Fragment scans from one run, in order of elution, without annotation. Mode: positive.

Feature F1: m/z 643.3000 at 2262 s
HIGH (above 20% of base peak): m/z 626.179 267.221
MID (5-20%): m/z 342.057 269.210 268.316
LOW (below 5%): m/z 341.055 339.982

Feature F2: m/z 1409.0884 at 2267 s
HIGH (above 20% of base peak): m/z 889.595 706.554 703.576
MID (5-20%): m/z 720.544

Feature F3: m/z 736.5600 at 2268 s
HIGH (above 20% of base peak): m/z 186.012 185.002 184.000
MID (5-20%): m/z 187.009
LOW (below 5%): m/z 595.482

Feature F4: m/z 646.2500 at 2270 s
HIGH (above 20% of base peak): m/z 637.063 629.345 628.365 627.588 364.257 281.276 269.252 268.315
MID (5-20%): m/z 589.442 344.087 342.027 336.231 270.326 267.184

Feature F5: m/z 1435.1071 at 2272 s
HIGH (above 20% of base peak): m/z 915.605 732.563 703.583
MID (5-20%): m/z 746.550
LOW (below 5%): m/z 916.228

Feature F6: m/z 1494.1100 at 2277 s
HIGH (above 20% of base peak): m/z 762.540 761.592 760.582 759.568 758.604 736.533 735.558 734.547 733.560 732.511
MID (5-20%): m/z 1435.184 774.603 749.575 748.571

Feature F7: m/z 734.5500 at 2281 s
HIGH (above 20% of base peak): m/z 185.030 184.043
MID (5-20%): m/z 186.031

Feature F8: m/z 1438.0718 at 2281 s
HIGH (above 20% of base peak): m/z 732.554 706.570
MID (5-20%): m/z 1379.029 915.628 889.638 746.667 720.585
LOW (below 5%): m/z 733.456

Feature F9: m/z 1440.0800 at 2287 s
HIGH (above 20% of base peak): m/z 734.585 733.574 732.555 708.558 707.562 706.559
MID (5-20%): m/z 1381.046 890.741 748.586 747.598 746.591 722.552 721.550 720.662

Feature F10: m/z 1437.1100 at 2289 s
HIGH (above 20% of base peak): m/z 917.688 916.633 915.758 734.652 733.535 732.575 705.550 704.636 703.636
MID (5-20%): m/z 759.703 758.609 747.706 679.539 678.595

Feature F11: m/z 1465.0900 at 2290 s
HIGH (above 20% of base peak): m/z 733.542 732.599
MID (5-20%): m/z 1406.048 916.674 758.686 747.570 746.602 706.485
LOW (below 5%): m/z 915.632 759.656

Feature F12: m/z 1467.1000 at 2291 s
HIGH (above 20% of base peak): m/z 735.592 734.585 733.589 732.570
MID (5-20%): m/z 1407.896 760.692 759.659 749.743 748.592 747.678 746.648 708.543 707.584
LOW (below 5%): m/z 916.790

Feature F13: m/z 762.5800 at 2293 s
HIGH (above 20% of base peak): m/z 186.010 184.996 184.002
MID (5-20%): m/z 621.497 577.526 187.005

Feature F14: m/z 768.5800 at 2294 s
HIGH (above 20% of base peak): m/z 627.558 185.007 184.023
MID (5-20%): m/z 751.421 186.000

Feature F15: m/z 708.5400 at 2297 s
HIGH (above 20% of base peak): m/z 184.990 184.010
MID (5-20%): m/z 185.998

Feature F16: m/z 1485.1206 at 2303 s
HIGH (above 20% of base peak): m/z 965.682 782.618 703.710
MID (5-20%): m/z 796.695
LOW (below 5%): m/z 753.684

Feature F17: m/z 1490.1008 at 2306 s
HIGH (above 20% of base peak): m/z 758.609 732.574
MID (5-20%): m/z 1431.101 941.659 915.633 772.600 746.613

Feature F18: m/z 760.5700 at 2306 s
HIGH (above 20% of base peak): m/z 185.046 184.050
MID (5-20%): m/z 186.033

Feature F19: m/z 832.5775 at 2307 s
HIGH (above 20% of base peak): m/z 772.537 184.013
MID (5-20%): m/z 773.536 647.605
LOW (below 5%): m/z 648.570

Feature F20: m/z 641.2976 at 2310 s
HIGH (above 20% of base peak): m/z 624.235 339.999 267.253

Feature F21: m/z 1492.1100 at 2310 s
HIGH (above 20% of base peak): m/z 760.614 759.600 758.582 734.592 733.594 732.581
MID (5-20%): m/z 1433.230 942.769 774.693 773.611 772.644 748.671 747.600 746.596

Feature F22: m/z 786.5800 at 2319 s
HIGH (above 20% of base peak): m/z 743.481 645.519 185.008 184.029
MID (5-20%): m/z 186.043

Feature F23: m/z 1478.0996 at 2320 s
HIGH (above 20% of base peak): m/z 758.582 746.589 720.559
MID (5-20%): m/z 1419.119 941.727 903.651 772.609 734.594 732.575
LOW (below 5%): m/z 760.638

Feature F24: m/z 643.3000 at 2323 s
HIGH (above 20% of base peak): m/z 626.200 267.205
MID (5-20%): m/z 342.046 340.027 269.215 268.200

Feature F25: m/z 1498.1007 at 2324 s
HIGH (above 20% of base peak): m/z 766.591 732.578
MID (5-20%): m/z 915.668 792.685 780.636 746.676 706.582
LOW (below 5%): m/z 1439.124 793.601 740.591

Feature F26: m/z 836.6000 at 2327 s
HIGH (above 20% of base peak): m/z 183.998
MID (5-20%): m/z 651.539 184.986

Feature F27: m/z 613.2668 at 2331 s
HIGH (above 20% of base peak): m/z 596.145 239.185
MID (5-20%): m/z 557.379 339.967 327.283

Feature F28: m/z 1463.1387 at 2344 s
HIGH (above 20% of base peak): m/z 941.665 758.594 705.630
MID (5-20%): m/z 772.695

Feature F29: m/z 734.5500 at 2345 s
HIGH (above 20% of base peak): m/z 185.034 184.054
MID (5-20%): m/z 350.232 186.053

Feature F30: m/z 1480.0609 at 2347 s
HIGH (above 20% of base peak): m/z 760.630 759.625 758.598 748.682 722.596 721.606 720.636
MID (5-20%): m/z 1421.201 772.777 747.605 746.723 735.623 733.671 732.583

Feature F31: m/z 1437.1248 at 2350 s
HIGH (above 20% of base peak): m/z 915.635 732.552 705.614
MID (5-20%): m/z 746.580
LOW (below 5%): m/z 719.608

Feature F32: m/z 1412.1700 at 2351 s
HIGH (above 20% of base peak): m/z 890.671 889.683 707.596 706.605 705.629
MID (5-20%): m/z 888.723

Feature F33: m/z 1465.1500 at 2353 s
HIGH (above 20% of base peak): m/z 943.674 942.675 941.688 760.598 759.602 758.611 733.585 732.573 707.609 706.608 705.620
MID (5-20%): m/z 774.627 773.617 772.636

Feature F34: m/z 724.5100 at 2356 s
HIGH (above 20% of base peak): m/z 706.535 366.232 365.225 364.236 361.240 360.239
MID (5-20%): m/z 359.246
LOW (below 5%): m/z 668.352

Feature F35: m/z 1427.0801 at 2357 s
HIGH (above 20% of base peak): m/z 905.657 904.730 903.691 722.594 721.537 720.606 707.603 706.614 705.632
MID (5-20%): m/z 1368.113 736.513 735.578 734.746
LOW (below 5%): m/z 906.474

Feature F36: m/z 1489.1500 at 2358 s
HIGH (above 20% of base peak): m/z 967.661 784.614 705.587
MID (5-20%): m/z 966.585 798.624 783.780 706.621

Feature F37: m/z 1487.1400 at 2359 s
HIGH (above 20% of base peak): m/z 965.679 782.614 705.626
MID (5-20%): m/z 967.690 796.592 784.618 703.611
LOW (below 5%): m/z 781.660

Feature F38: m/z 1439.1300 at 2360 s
HIGH (above 20% of base peak): m/z 917.644 916.662 915.639 734.567 733.584 732.570 707.605 706.604 705.604
MID (5-20%): m/z 747.608 746.568 720.671
LOW (below 5%): m/z 1380.076 748.639

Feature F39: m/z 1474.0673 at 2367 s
HIGH (above 20% of base peak): m/z 952.687 951.721 784.627 769.674 768.597 767.666 758.601 742.598 732.513 716.631 690.563
MID (5-20%): m/z 772.644 715.642 706.691

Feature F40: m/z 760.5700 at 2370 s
HIGH (above 20% of base peak): m/z 185.029 184.023
MID (5-20%): m/z 186.006

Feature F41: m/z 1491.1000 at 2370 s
HIGH (above 20% of base peak): m/z 969.673 968.656 786.611 785.584 784.594 759.577 758.578 733.552 732.541 706.594 705.620
MID (5-20%): m/z 1432.122 967.682 707.620

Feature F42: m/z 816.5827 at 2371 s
HIGH (above 20% of base peak): m/z 631.612 184.038
MID (5-20%): m/z 675.575 550.369
LOW (below 5%): m/z 506.461

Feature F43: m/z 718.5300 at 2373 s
HIGH (above 20% of base peak): m/z 577.522 184.021
MID (5-20%): m/z 576.558 575.556 556.545
LOW (below 5%): m/z 578.187

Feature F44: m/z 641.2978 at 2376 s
HIGH (above 20% of base peak): m/z 624.190 267.200
MID (5-20%): m/z 339.992

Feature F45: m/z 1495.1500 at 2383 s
HIGH (above 20% of base peak): m/z 973.637 790.576 705.599
MID (5-20%): m/z 804.625 791.669
LOW (below 5%): m/z 719.715 704.679

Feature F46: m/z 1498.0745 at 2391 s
HIGH (above 20% of base peak): m/z 975.750 808.715 792.616 791.654 790.563 766.638 758.570 740.589 732.573 716.528 707.586 706.581 705.706 690.653

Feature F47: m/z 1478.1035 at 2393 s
HIGH (above 20% of base peak): m/z 758.611 746.615 732.585 720.599
MID (5-20%): m/z 1419.189 941.736 772.624 760.690 734.628

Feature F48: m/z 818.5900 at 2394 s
HIGH (above 20% of base peak): m/z 184.014
MID (5-20%): m/z 633.661 551.350 550.358 185.006
LOW (below 5%): m/z 185.982

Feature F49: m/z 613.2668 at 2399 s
HIGH (above 20% of base peak): m/z 596.287 595.664 557.377 239.174
MID (5-20%): m/z 501.377 339.968
LOW (below 5%): m/z 594.649

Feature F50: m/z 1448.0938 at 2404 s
HIGH (above 20% of base peak): m/z 758.589 690.577
MID (5-20%): m/z 1389.169 941.676 772.642 732.647 716.611 704.613

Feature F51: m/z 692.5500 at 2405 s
HIGH (above 20% of base peak): m/z 185.021 184.025
MID (5-20%): m/z 186.033
LOW (below 5%): m/z 551.519

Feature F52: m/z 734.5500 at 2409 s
HIGH (above 20% of base peak): m/z 185.017 184.013
MID (5-20%): m/z 186.009

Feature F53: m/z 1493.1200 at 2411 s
HIGH (above 20% of base peak): m/z 760.593 747.574 746.579
MID (5-20%): m/z 1434.007 930.785 761.602 759.681 733.561
LOW (below 5%): m/z 929.721 734.553

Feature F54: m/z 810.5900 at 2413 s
HIGH (above 20% of base peak): m/z 184.042
MID (5-20%): m/z 184.989
LOW (below 5%): m/z 528.306

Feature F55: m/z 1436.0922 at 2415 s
HIGH (above 20% of base peak): m/z 746.596 690.584
MID (5-20%): m/z 1377.095 929.662 760.610 720.596 716.594 704.588
LOW (below 5%): m/z 873.694

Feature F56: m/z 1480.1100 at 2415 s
HIGH (above 20% of base peak): m/z 1421.070 790.621 760.736 759.614 748.688 747.670 746.689 734.701 733.616 732.615 722.689 721.656 720.751 690.650

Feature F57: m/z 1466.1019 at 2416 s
HIGH (above 20% of base peak): m/z 747.629 746.611 721.601 720.599
MID (5-20%): m/z 1408.107 930.728 761.679 760.653 735.661 734.623 733.661
LOW (below 5%): m/z 929.702 904.696

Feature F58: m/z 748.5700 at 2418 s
HIGH (above 20% of base peak): m/z 390.272 185.030 184.036
MID (5-20%): m/z 730.625 364.262 359.229 186.023
LOW (below 5%): m/z 388.250

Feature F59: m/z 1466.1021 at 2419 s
HIGH (above 20% of base peak): m/z 746.595 720.582
MID (5-20%): m/z 1407.086 929.736 903.724 760.621 734.607 733.584
LOW (below 5%): m/z 759.659 732.569

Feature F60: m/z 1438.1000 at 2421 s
HIGH (above 20% of base peak): m/z 748.602 747.626 746.604 732.543 706.583 692.578 691.575 690.592
MID (5-20%): m/z 1379.047 761.623 760.636 720.487 718.694 705.581

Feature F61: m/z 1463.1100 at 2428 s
HIGH (above 20% of base peak): m/z 773.626 772.651 758.623 747.620 746.620 717.609 716.592 691.583 690.560
MID (5-20%): m/z 1404.161 941.663 929.773 760.630 705.628

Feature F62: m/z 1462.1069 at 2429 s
HIGH (above 20% of base peak): m/z 772.608 746.578 716.586 690.569
MID (5-20%): m/z 1403.070 929.601 899.691 786.615 760.606 730.669 704.581

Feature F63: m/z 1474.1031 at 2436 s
HIGH (above 20% of base peak): m/z 784.613 758.604 716.566 690.570
MID (5-20%): m/z 1415.181 967.697 798.679 772.593 742.652 730.673 704.616 692.591
LOW (below 5%): m/z 782.668 732.601

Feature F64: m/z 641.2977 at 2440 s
HIGH (above 20% of base peak): m/z 624.290 339.976 267.210
MID (5-20%): m/z 623.666 585.425

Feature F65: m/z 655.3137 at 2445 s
HIGH (above 20% of base peak): m/z 638.212 281.218
MID (5-20%): m/z 339.954 263.239

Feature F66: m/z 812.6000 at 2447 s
HIGH (above 20% of base peak): m/z 627.549 185.019 184.024
MID (5-20%): m/z 753.493 186.027
LOW (below 5%): m/z 671.514

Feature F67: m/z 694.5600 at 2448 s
HIGH (above 20% of base peak): m/z 185.012 184.020
MID (5-20%): m/z 638.436 186.015

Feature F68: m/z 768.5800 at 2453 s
HIGH (above 20% of base peak): m/z 709.491 627.547 184.021
MID (5-20%): m/z 626.613 585.506 527.359 186.002 185.018
LOW (below 5%): m/z 625.560 528.344

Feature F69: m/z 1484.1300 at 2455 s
HIGH (above 20% of base peak): m/z 792.610 718.593 692.583
MID (5-20%): m/z 1425.046 975.763 875.678 806.597 794.622 793.710 767.630 766.581 717.710 716.681 706.580

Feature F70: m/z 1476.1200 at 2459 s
HIGH (above 20% of base peak): m/z 784.616 758.688 718.607 692.593
MID (5-20%): m/z 1417.141 967.757 798.633 772.669 760.609 759.640 732.594 717.598 716.614 706.601

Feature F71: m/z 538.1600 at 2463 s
HIGH (above 20% of base peak): m/z 521.151 520.080 505.114
MID (5-20%): m/z 504.160 283.027 282.046 281.036

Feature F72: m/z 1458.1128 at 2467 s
HIGH (above 20% of base peak): m/z 766.578 692.579
MID (5-20%): m/z 949.652 780.626 706.590
LOW (below 5%): m/z 1399.165 875.746 767.579

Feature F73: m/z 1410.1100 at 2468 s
HIGH (above 20% of base peak): m/z 718.604 693.586 692.579
MID (5-20%): m/z 1351.092 901.636 875.753 732.580 717.613 716.591 706.703 694.587
LOW (below 5%): m/z 719.763

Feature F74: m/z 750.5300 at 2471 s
HIGH (above 20% of base peak): m/z 732.565 387.266 386.264 366.247 365.251 364.258
MID (5-20%): m/z 609.538 385.263

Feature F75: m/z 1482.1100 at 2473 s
HIGH (above 20% of base peak): m/z 792.628 766.618 716.591
MID (5-20%): m/z 1423.123 949.733 790.616 780.657 730.610 692.665 690.586
LOW (below 5%): m/z 899.630

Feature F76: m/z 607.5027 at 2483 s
HIGH (above 20% of base peak): m/z 551.331 279.239
MID (5-20%): m/z 589.516 495.267

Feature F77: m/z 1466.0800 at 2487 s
HIGH (above 20% of base peak): m/z 773.590 772.694 748.599 747.637 746.701 734.609 733.689 732.588 720.613 719.620 718.597 694.613 693.708 692.639

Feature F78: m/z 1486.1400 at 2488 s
HIGH (above 20% of base peak): m/z 794.600 793.600 792.602 768.645 767.634 766.614 720.581 719.619 718.603 694.651 693.593 692.599
MID (5-20%): m/z 1427.110 781.706

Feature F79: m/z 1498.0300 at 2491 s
HIGH (above 20% of base peak): m/z 792.654 766.608 732.576 706.613
MID (5-20%): m/z 1439.216 915.766 806.594 793.655 782.701 780.646 746.724 718.696 716.673
LOW (below 5%): m/z 976.818

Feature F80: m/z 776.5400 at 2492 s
HIGH (above 20% of base peak): m/z 758.571 392.277 391.275 390.267 387.272 386.270
MID (5-20%): m/z 635.559 591.558 385.275

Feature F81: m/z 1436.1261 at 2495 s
HIGH (above 20% of base peak): m/z 718.612
MID (5-20%): m/z 901.660 744.646 732.607 720.615 719.610 717.640 692.582
LOW (below 5%): m/z 1377.238 716.607

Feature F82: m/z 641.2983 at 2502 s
HIGH (above 20% of base peak): m/z 624.215 585.442 267.230
MID (5-20%): m/z 339.999
LOW (below 5%): m/z 570.501

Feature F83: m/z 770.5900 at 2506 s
HIGH (above 20% of base peak): m/z 727.532 629.564 185.048 184.051
MID (5-20%): m/z 647.563 386.263 186.071
LOW (below 5%): m/z 728.217 505.254

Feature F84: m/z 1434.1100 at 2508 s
HIGH (above 20% of base peak): m/z 718.600 716.572 692.565
MID (5-20%): m/z 1375.157 901.716 899.696 742.581 732.662 730.580 717.649
LOW (below 5%): m/z 744.651

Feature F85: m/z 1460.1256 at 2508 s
HIGH (above 20% of base peak): m/z 768.621 744.628 742.603 718.603 692.579
MID (5-20%): m/z 1401.159 925.630 782.670 767.621 756.618 732.598 717.664 716.644 693.625

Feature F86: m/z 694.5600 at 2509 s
HIGH (above 20% of base peak): m/z 184.993 184.004
MID (5-20%): m/z 185.997

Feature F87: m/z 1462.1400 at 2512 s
HIGH (above 20% of base peak): m/z 758.653 744.640 743.646 719.637 718.611
MID (5-20%): m/z 1403.217 769.677 768.697 746.674 742.648 732.640 720.636 716.609 693.692

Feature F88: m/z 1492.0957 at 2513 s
HIGH (above 20% of base peak): m/z 1433.191 774.726 773.613 772.556 760.671 758.577 746.623 745.734 734.638 733.673 732.683 720.656 719.637 718.665

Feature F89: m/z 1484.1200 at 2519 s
HIGH (above 20% of base peak): m/z 792.632 768.616 766.604 742.587 718.619 716.590 692.600
MID (5-20%): m/z 1425.169 949.638 794.643 782.650 780.667 732.660 730.613

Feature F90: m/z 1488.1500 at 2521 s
HIGH (above 20% of base peak): m/z 770.633 769.629 768.633 720.625 719.623 718.625
MID (5-20%): m/z 1429.168 784.672 783.712 746.628 744.644 742.624 734.670 733.667

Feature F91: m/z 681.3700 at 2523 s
HIGH (above 20% of base peak): m/z 664.411 557.518 535.534 324.225 323.303
MID (5-20%): m/z 663.187 625.445 321.938 305.356

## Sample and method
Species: Homo sapiens
Instrument: LTQ Orbitrap Velos
Preparation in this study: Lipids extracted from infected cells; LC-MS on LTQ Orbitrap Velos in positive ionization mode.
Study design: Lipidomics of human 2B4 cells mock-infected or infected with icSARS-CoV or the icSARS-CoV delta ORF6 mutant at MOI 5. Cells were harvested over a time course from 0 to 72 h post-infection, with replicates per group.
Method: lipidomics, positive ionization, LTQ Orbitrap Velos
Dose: MOI 5
Material: cells
Treatment: icSARS-CoV delta ORF6 mutant infection
Time: 60 h post-infection
Strain: 2B4
Title: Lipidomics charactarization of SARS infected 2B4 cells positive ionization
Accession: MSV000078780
